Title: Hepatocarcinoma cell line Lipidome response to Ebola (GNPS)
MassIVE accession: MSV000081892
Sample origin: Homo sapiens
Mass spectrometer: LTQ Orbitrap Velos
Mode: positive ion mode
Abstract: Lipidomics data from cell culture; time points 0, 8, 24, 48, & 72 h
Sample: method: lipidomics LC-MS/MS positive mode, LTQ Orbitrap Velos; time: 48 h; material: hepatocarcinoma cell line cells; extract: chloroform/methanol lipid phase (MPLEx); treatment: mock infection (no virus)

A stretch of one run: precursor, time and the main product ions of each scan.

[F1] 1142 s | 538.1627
281.056   7.3 / 282.103   4.9 / 283.027   10.5 / 298.989   3.1 / 301.040   3.7 / 505.067   43.4 / 521.110   100.0

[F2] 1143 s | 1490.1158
732.641   88.8 / 746.753   13.8 / 758.650   100.0 / 772.676   13.7 / 915.682   4.8 / 941.832   5.6 / 1431.231   4.5

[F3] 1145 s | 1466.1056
732.688   73.3 / 733.647   100.0 / 734.630   33.4 / 746.676   10.0 / 747.692   14.4 / 748.670   5.2 / 915.707   3.4 / 916.737   5.7 / 1407.127   3.2

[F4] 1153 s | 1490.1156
732.612   88.8 / 746.617   12.9 / 758.621   100.0 / 772.702   12.9 / 915.630   5.8 / 941.762   5.0 / 1431.160   4.0

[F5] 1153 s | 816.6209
629.685   9.1 / 630.685   14.6 / 631.690   100.0 / 675.638   10.3 / 758.680   47.4

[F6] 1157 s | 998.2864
266.974   11.8 / 281.145   33.6 / 285.043   5.9 / 298.992   10.7 / 325.067   4.9 / 341.091   28.5 / 355.088   58.5 / 359.146   5.6 / 371.127   31.7 / 415.156   5.6 / 429.139   100.0 / 445.204   33.3 / 503.135   85.4 / 519.260   5.5 / 725.169   6.4 / 961.771   6.7 / 962.644   30.3 / 963.369   77.5

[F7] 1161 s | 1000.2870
281.063   43.0 / 341.101   18.5 / 355.091   48.3 / 356.065   15.6 / 357.085   22.2 / 371.190   23.8 / 372.145   35.5 / 417.206   15.6 / 429.103   95.9 / 430.090   37.7 / 431.051   41.7 / 445.216   23.3 / 447.065   22.5 / 503.114   39.5 / 504.228   25.3 / 505.178   59.7 / 964.815   67.6 / 965.426   100.0

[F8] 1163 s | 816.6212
629.733   5.5 / 630.674   9.8 / 631.754   67.4 / 675.615   36.1 / 758.671   100.0 / 773.490   3.5

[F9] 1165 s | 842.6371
656.736   4.8 / 657.724   39.2 / 659.568   3.3 / 779.640   3.5 / 782.551   4.3 / 783.611   15.9 / 784.662   100.0 / 824.681   3.5

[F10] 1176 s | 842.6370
643.728   3.3 / 655.682   8.2 / 656.674   18.7 / 657.664   100.0 / 659.707   6.6 / 696.586   4.2 / 697.429   3.1 / 701.722   7.3 / 782.555   3.2 / 783.651   38.5 / 784.720   51.9

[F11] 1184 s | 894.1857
683.172   3.7 / 708.755   10.4 / 757.173   6.4 / 771.168   64.3 / 786.096   5.8 / 787.121   65.3 / 787.850   3.2 / 808.757   5.9 / 834.619   3.8 / 845.159   18.8 / 858.521   5.4 / 859.345   30.9 / 861.164   10.8 / 875.506   7.2 / 876.562   28.5 / 877.228   100.0

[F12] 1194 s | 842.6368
655.612   4.9 / 656.664   7.8 / 657.629   100.0 / 701.737   21.7 / 782.608   3.4 / 784.650   41.0

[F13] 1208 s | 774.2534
184.058   100.0 / 185.075   17.5 / 355.121   7.4 / 371.124   11.8 / 390.391   8.2 / 429.114   4.9 / 445.159   12.3 / 649.615   28.3 / 650.613   12.0

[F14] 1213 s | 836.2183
184.063   100.0 / 185.052   13.9 / 186.130   3.6 / 207.989   6.0 / 629.681   7.8 / 650.637   3.0 / 651.653   38.4 / 738.694   4.0 / 748.878   3.5 / 749.624   11.5 / 775.497   5.2 / 776.696   22.1 / 777.651   11.7 / 817.871   3.2 / 819.119   13.0

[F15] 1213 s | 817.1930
221.076   7.3 / 534.975   6.1 / 549.049   7.1 / 608.983   9.5 / 623.073   28.6 / 630.627   6.8 / 631.605   56.7 / 675.604   25.4 / 676.575   7.2 / 697.141   28.0 / 711.123   100.0 / 727.155   43.0 / 757.580   41.9 / 758.591   17.5 / 773.475   23.2 / 785.182   25.3 / 799.139   33.8 / 801.046   6.7

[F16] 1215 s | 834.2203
184.084   33.3 / 649.653   4.4 / 650.596   18.1 / 651.662   6.0 / 773.845   11.3 / 774.631   100.0 / 775.604   25.1 / 817.105   17.0

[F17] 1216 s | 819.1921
118.841   3.3 / 146.982   54.8 / 151.176   3.5 / 184.074   46.9 / 232.861   3.2 / 255.234   3.2 / 391.654   3.2 / 427.414   3.5 / 501.587   3.4 / 549.648   3.4 / 584.055   3.4 / 613.518   23.9 / 614.528   11.9 / 635.501   100.0 / 636.506   54.9 / 695.882   3.6 / 759.497   23.2 / 760.491   7.1

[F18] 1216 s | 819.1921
184.053   3.4 / 625.161   5.1 / 635.643   12.7 / 636.588   6.3 / 677.625   39.7 / 678.612   21.0 / 699.242   5.6 / 712.393   3.1 / 713.196   21.3 / 729.177   6.9 / 759.595   100.0 / 760.592   40.8 / 787.128   8.5 / 801.422   6.9

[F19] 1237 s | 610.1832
149.045   15.6 / 221.085   29.8 / 239.096   11.4 / 267.000   7.9 / 281.052   18.1 / 285.010   25.3 / 299.063   16.2 / 344.978   4.4 / 355.071   100.0 / 400.986   14.6 / 415.038   11.2 / 418.996   5.2

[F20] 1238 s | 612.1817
149.045   26.1 / 221.085   42.7 / 222.085   13.4 / 223.081   13.8 / 239.096   16.0 / 266.999   10.3 / 281.052   19.8 / 283.049   12.3 / 285.010   27.8 / 286.010   12.8 / 287.007   17.4 / 299.063   17.9 / 301.060   10.8 / 355.071   76.5 / 356.071   63.2 / 357.068   100.0 / 402.984   19.8 / 417.036   13.3

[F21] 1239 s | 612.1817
221.042   5.3 / 281.070   5.1 / 282.060   3.4 / 283.075   3.6 / 355.112   82.8 / 356.104   73.9 / 357.050   100.0 / 357.671   3.9 / 371.092   3.8 / 372.106   3.3 / 373.109   4.9 / 579.158   8.4 / 595.146   3.8

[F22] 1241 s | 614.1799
149.045   27.4 / 151.042   13.1 / 221.085   26.3 / 222.085   15.8 / 223.081   26.9 / 239.095   11.5 / 283.049   21.3 / 285.010   16.9 / 286.010   13.4 / 287.007   33.9 / 301.059   17.4 / 355.071   23.4 / 356.071   37.3 / 357.068   100.0 / 358.068   56.9 / 359.066   44.5 / 402.983   15.2 / 404.981   13.7

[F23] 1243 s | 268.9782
137.066   1.9 / 251.854   1.7 / 252.965   4.4 / 268.980   100.0

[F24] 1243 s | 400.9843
175.218   4.1 / 191.184   4.4 / 293.177   18.9 / 295.285   14.3 / 296.123   6.0 / 299.283   7.2 / 300.250   5.9 / 301.252   3.8 / 311.311   5.6 / 314.151   5.1 / 321.258   100.0 / 322.336   82.5 / 322.982   17.6 / 324.351   7.1 / 339.961   14.0 / 383.389   12.1 / 384.403   6.0 / 385.982   11.4

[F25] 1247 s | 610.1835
149.045   15.8 / 167.055   3.2 / 221.085   29.2 / 239.095   11.2 / 267.000   8.4 / 281.052   18.1 / 285.010   25.5 / 299.062   16.0 / 344.977   4.0 / 355.071   100.0 / 400.985   14.3 / 415.037   10.0 / 418.996   5.2

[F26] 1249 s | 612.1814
149.045   25.2 / 221.085   39.6 / 222.085   8.1 / 223.081   13.8 / 239.096   12.4 / 281.051   16.4 / 283.049   11.9 / 285.010   28.5 / 286.010   8.9 / 287.007   19.0 / 299.063   14.2 / 300.063   8.5 / 301.060   10.7 / 355.071   67.5 / 356.071   49.1 / 357.068   100.0 / 402.983   14.7 / 417.035   13.7

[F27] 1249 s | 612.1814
221.136   3.4 / 281.032   5.1 / 283.148   4.4 / 355.086   57.6 / 356.135   45.7 / 357.089   100.0 / 373.148   5.8 / 579.247   10.2 / 595.133   4.6

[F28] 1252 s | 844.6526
659.693   13.5 / 703.624   15.3 / 784.659   4.6 / 785.805   7.6 / 786.693   100.0

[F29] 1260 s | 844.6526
659.577   41.4 / 703.581   17.1 / 784.694   3.3 / 785.772   6.2 / 786.700   100.0

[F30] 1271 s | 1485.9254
577.853   18.3 / 627.888   13.5 / 630.814   34.5 / 631.863   12.2 / 649.760   7.6 / 750.791   37.9 / 756.655   15.4 / 770.771   68.0 / 808.695   18.0 / 810.684   23.9 / 811.789   14.4 / 859.776   10.4 / 1101.753   5.2 / 1195.061   14.1 / 1265.102   5.6 / 1427.087   21.4 / 1468.147   100.0

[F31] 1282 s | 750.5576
184.057   100.0 / 185.108   17.4 / 625.618   20.3 / 626.688   13.9 / 651.682   8.1 / 652.615   3.5 / 663.585   4.1

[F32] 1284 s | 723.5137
407.268   4.9 / 451.491   8.0 / 509.505   5.4 / 521.444   6.5 / 523.614   7.0 / 576.563   5.7 / 577.468   5.7 / 579.238   5.4 / 593.403   13.6 / 598.690   34.2 / 599.512   96.8 / 603.742   8.8 / 607.496   8.3 / 625.555   69.8 / 663.458   100.0 / 664.584   93.6 / 705.417   72.2 / 706.593   31.8

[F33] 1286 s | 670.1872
147.066   5.9 / 149.045   34.5 / 167.056   5.1 / 207.033   6.3 / 221.085   42.2 / 225.044   32.0 / 239.096   15.4 / 267.000   8.5 / 281.052   17.7 / 285.010   26.0 / 299.063   15.6 / 341.019   100.0 / 355.071   58.2 / 359.029   97.6 / 400.986   16.9 / 418.997   6.1 / 429.090   27.9 / 475.004   6.8

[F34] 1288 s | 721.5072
184.144   66.9 / 185.182   11.9 / 186.150   7.4 / 255.228   10.2 / 419.232   8.6 / 578.568   12.6 / 579.791   17.6 / 580.642   100.0 / 591.288   7.1 / 591.888   7.8 / 596.717   19.9 / 597.690   14.4 / 623.555   6.5 / 645.740   8.2 / 661.479   12.0 / 703.169   11.8 / 704.109   23.4 / 704.799   12.3

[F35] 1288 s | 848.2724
146.982   33.9 / 149.045   10.6 / 184.074   100.0 / 223.065   15.9 / 225.042   10.6 / 237.079   10.1 / 267.000   9.6 / 281.051   32.8 / 285.010   34.8 / 299.063   23.3 / 341.018   32.6 / 355.070   96.2 / 359.029   35.4 / 429.088   10.7 / 642.555   9.3 / 663.526   8.3 / 664.537   54.7 / 665.539   11.4

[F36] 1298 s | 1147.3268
282.099   10.2 / 355.278   33.4 / 356.105   33.6 / 429.201   17.1 / 430.127   23.6 / 503.288   22.1 / 668.303   11.3 / 689.553   8.2 / 797.868   11.0 / 835.884   9.7 / 860.833   17.1 / 878.612   11.3 / 1088.625   8.3 / 1104.886   13.4 / 1111.683   50.8 / 1112.493   100.0 / 1129.096   11.6 / 1130.340   8.3

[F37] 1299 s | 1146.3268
341.251   26.0 / 355.206   80.0 / 371.109   57.9 / 429.216   30.8 / 488.951   12.7 / 503.201   37.6 / 579.507   16.0 / 689.824   29.7 / 761.652   14.6 / 820.318   15.5 / 888.752   14.7 / 1009.111   20.1 / 1060.854   21.2 / 1061.720   13.2 / 1093.771   17.0 / 1101.044   12.4 / 1109.187   15.0 / 1111.503   100.0

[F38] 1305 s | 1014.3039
281.164   23.3 / 282.156   22.5 / 355.127   58.1 / 356.156   17.4 / 357.074   31.3 / 359.204   16.6 / 371.175   24.5 / 373.365   16.3 / 429.087   92.2 / 430.219   47.5 / 431.177   46.9 / 445.143   24.3 / 503.225   78.1 / 504.131   67.0 / 505.199   100.0 / 964.805   72.4 / 965.581   74.9 / 979.463   60.8

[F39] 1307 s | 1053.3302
627.828   34.5 / 788.603   62.2 / 826.779   37.8 / 834.792   34.1 / 835.737   56.2 / 843.858   43.8 / 950.698   41.7 / 954.916   32.6 / 966.138   89.6 / 979.938   34.9 / 994.037   59.0 / 994.924   97.0 / 996.165   50.8 / 998.073   35.4 / 1018.794   48.9 / 1036.107   71.3 / 1036.906   100.0 / 1037.801   51.4

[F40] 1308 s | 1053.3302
564.643   29.6 / 629.529   29.2 / 630.662   71.3 / 631.740   76.4 / 768.578   80.3 / 769.416   30.3 / 891.260   41.5 / 965.205   96.9 / 968.767   87.3 / 979.991   37.9 / 990.926   36.1 / 991.840   36.2 / 993.591   52.9 / 994.893   100.0 / 995.793   32.8 / 1009.929   32.2 / 1035.204   94.1 / 1036.016   46.5

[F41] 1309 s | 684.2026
149.045   33.2 / 167.056   5.7 / 207.033   6.4 / 221.085   48.1 / 223.064   7.5 / 225.044   33.5 / 239.096   18.2 / 267.000   7.1 / 281.052   18.8 / 285.010   23.2 / 299.063   17.2 / 341.019   100.0 / 355.071   74.7 / 359.029   95.9 / 400.986   17.3 / 418.997   6.6 / 429.090   44.6 / 475.005   8.2

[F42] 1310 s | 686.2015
149.045   66.1 / 221.085   75.0 / 225.044   54.3 / 239.096   29.4 / 281.052   23.1 / 285.010   29.0 / 341.019   100.0 / 342.019   62.7 / 343.017   95.3 / 355.071   70.1 / 356.072   44.7 / 357.069   72.1 / 359.029   96.9 / 360.030   54.5 / 361.027   95.5 / 429.089   28.6 / 430.091   26.4 / 431.088   55.2

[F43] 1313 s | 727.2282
364.316   62.2 / 392.458   57.2 / 393.397   39.1 / 429.382   21.7 / 432.401   26.8 / 437.347   26.3 / 483.463   48.7 / 579.451   33.0 / 602.675   61.8 / 626.495   26.4 / 652.829   33.9 / 667.304   47.1 / 668.109   25.3 / 680.747   31.5 / 682.736   28.6 / 708.814   93.8 / 709.722   100.0 / 710.524   25.8

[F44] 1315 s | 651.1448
221.170   43.2 / 295.150   28.6 / 337.252   17.7 / 341.260   28.9 / 355.083   100.0 / 421.253   24.0 / 429.182   37.7 / 463.301   21.9 / 489.213   61.2 / 521.430   20.4 / 563.126   41.9 / 590.675   22.4 / 591.564   69.0 / 592.780   28.6 / 593.490   26.9 / 632.765   42.4 / 633.591   66.6 / 639.484   22.1

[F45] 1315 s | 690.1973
149.045   56.8 / 151.042   37.4 / 221.085   36.6 / 223.081   54.3 / 227.040   48.4 / 343.016   87.2 / 344.016   82.0 / 345.014   92.8 / 346.016   30.4 / 357.069   61.0 / 358.068   62.9 / 359.065   64.8 / 360.034   28.4 / 361.027   94.2 / 362.027   74.5 / 363.025   100.0 / 364.026   30.7 / 433.086   52.5

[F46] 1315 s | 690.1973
343.001   9.7 / 344.062   10.9 / 345.031   10.8 / 346.161   4.3 / 356.115   3.2 / 357.096   14.4 / 358.084   12.9 / 359.089   16.8 / 360.105   8.0 / 361.037   6.6 / 430.217   10.3 / 431.156   41.0 / 432.153   61.0 / 433.104   100.0 / 434.090   48.7 / 435.121   43.9

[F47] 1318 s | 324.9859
127.095   9.3 / 137.105   21.8 / 151.198   13.2 / 167.139   13.3 / 177.197   9.6 / 191.223   7.3 / 195.054   7.1 / 209.197   7.8 / 211.225   6.6 / 212.957   7.7 / 251.278   38.7 / 265.159   32.6 / 267.294   9.9 / 279.314   25.7 / 289.336   23.0 / 293.217   7.3 / 306.361   17.4 / 307.265   100.0

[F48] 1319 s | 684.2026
147.066   6.7 / 149.045   34.4 / 207.033   6.5 / 221.085   48.5 / 223.064   6.7 / 225.044   33.0 / 239.096   17.5 / 267.000   7.6 / 281.052   18.1 / 285.010   23.6 / 299.062   18.7 / 341.019   100.0 / 355.071   74.9 / 359.029   92.7 / 400.986   18.7 / 418.996   6.1 / 429.090   42.8 / 475.003   8.0

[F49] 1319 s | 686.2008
149.045   63.2 / 221.085   67.2 / 225.044   50.2 / 239.096   24.6 / 281.052   22.0 / 285.011   25.5 / 299.062   22.1 / 341.018   100.0 / 342.019   47.8 / 343.016   98.5 / 355.071   61.1 / 356.071   34.6 / 357.068   75.3 / 359.029   82.3 / 360.030   54.1 / 361.027   87.3 / 429.089   22.9 / 431.088   50.0

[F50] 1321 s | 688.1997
149.045   55.2 / 221.085   53.7 / 223.081   45.5 / 225.044   38.0 / 341.017   37.9 / 342.018   46.1 / 343.016   95.4 / 344.016   45.5 / 345.014   49.3 / 357.068   92.5 / 358.069   34.7 / 359.035   35.3 / 360.029   43.8 / 361.027   100.0 / 362.027   37.8 / 363.024   41.8 / 431.087   36.9 / 433.086   36.7

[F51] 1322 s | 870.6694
506.455   3.6 / 528.494   5.0 / 586.323   3.1 / 685.662   55.4 / 785.711   3.6 / 811.637   11.1 / 812.712   100.0 / 834.799   7.7 / 835.764   5.1 / 852.884   3.5

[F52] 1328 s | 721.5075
184.124   21.3 / 465.521   24.0 / 493.374   12.9 / 506.521   17.9 / 507.340   14.0 / 521.440   11.3 / 533.550   11.6 / 551.600   21.6 / 575.717   17.3 / 580.562   74.6 / 591.560   22.7 / 597.709   13.6 / 639.744   13.1 / 661.578   100.0 / 663.609   19.4 / 702.798   21.5 / 703.671   44.4 / 704.697   19.8

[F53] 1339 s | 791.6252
125.000   3.5 / 184.074   100.0 / 185.077   26.3 / 186.078   13.4

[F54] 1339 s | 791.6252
184.051   100.0 / 185.041   27.2 / 186.048   13.5

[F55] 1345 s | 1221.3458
299.145   64.6 / 341.064   30.1 / 341.932   34.2 / 355.214   56.0 / 429.343   38.6 / 430.335   33.3 / 503.198   88.2 / 590.220   28.6 / 620.118   33.1 / 814.192   53.4 / 815.153   35.9 / 1034.366   29.8 / 1139.874   28.7 / 1163.858   36.2 / 1171.947   26.5 / 1185.066   29.9 / 1185.771   45.0 / 1186.417   100.0

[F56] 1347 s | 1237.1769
831.456   6.6 / 832.902   5.6 / 951.422   3.6 / 1026.198   4.0 / 1027.166   14.3 / 1100.406   9.7 / 1101.297   59.4 / 1114.514   21.9 / 1115.263   56.2 / 1129.250   4.1 / 1131.090   75.3 / 1188.458   21.1 / 1189.263   100.0 / 1202.269   8.3 / 1203.349   68.5 / 1205.258   8.4 / 1220.554   9.8 / 1221.284   35.9

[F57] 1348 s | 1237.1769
923.122   5.4 / 938.070   4.3 / 1011.163   5.7 / 1012.060   15.9 / 1025.984   19.0 / 1099.145   8.1 / 1100.174   55.3 / 1113.154   10.5 / 1114.228   52.8 / 1129.311   14.6 / 1130.144   52.1 / 1187.499   15.4 / 1188.215   100.0 / 1201.099   5.7 / 1202.148   45.6 / 1204.133   24.1 / 1219.620   7.2 / 1220.260   34.2

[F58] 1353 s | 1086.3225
268.954   7.6 / 281.139   25.0 / 282.141   8.0 / 341.134   9.4 / 355.077   100.0 / 356.106   44.0 / 371.194   8.8 / 429.035   54.1 / 430.109   32.1 / 445.096   12.4 / 503.166   36.7 / 504.113   33.5 / 577.311   11.4 / 578.261   8.4 / 1037.231   21.1 / 1038.358   85.6 / 1052.412   45.9 / 1071.188   9.3

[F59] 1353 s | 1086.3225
267.030   7.5 / 281.087   27.6 / 299.017   10.1 / 341.080   16.7 / 355.085   100.0 / 371.225   16.9 / 415.121   6.2 / 429.117   78.6 / 445.183   13.1 / 503.234   57.8 / 519.277   5.7 / 577.188   9.9 / 982.260   9.3 / 1036.748   29.1 / 1037.468   50.8 / 1050.778   7.3 / 1051.581   15.2 / 1070.427   6.2

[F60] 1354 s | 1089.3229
281.016   27.7 / 282.211   15.9 / 298.957   13.7 / 355.053   52.6 / 356.073   33.7 / 357.081   32.1 / 429.031   41.7 / 430.077   35.2 / 431.233   32.2 / 432.123   16.9 / 503.151   21.2 / 504.152   25.0 / 505.187   18.5 / 506.095   18.2 / 1039.204   21.7 / 1040.330   100.0 / 1054.377   46.2 / 1070.809   15.7
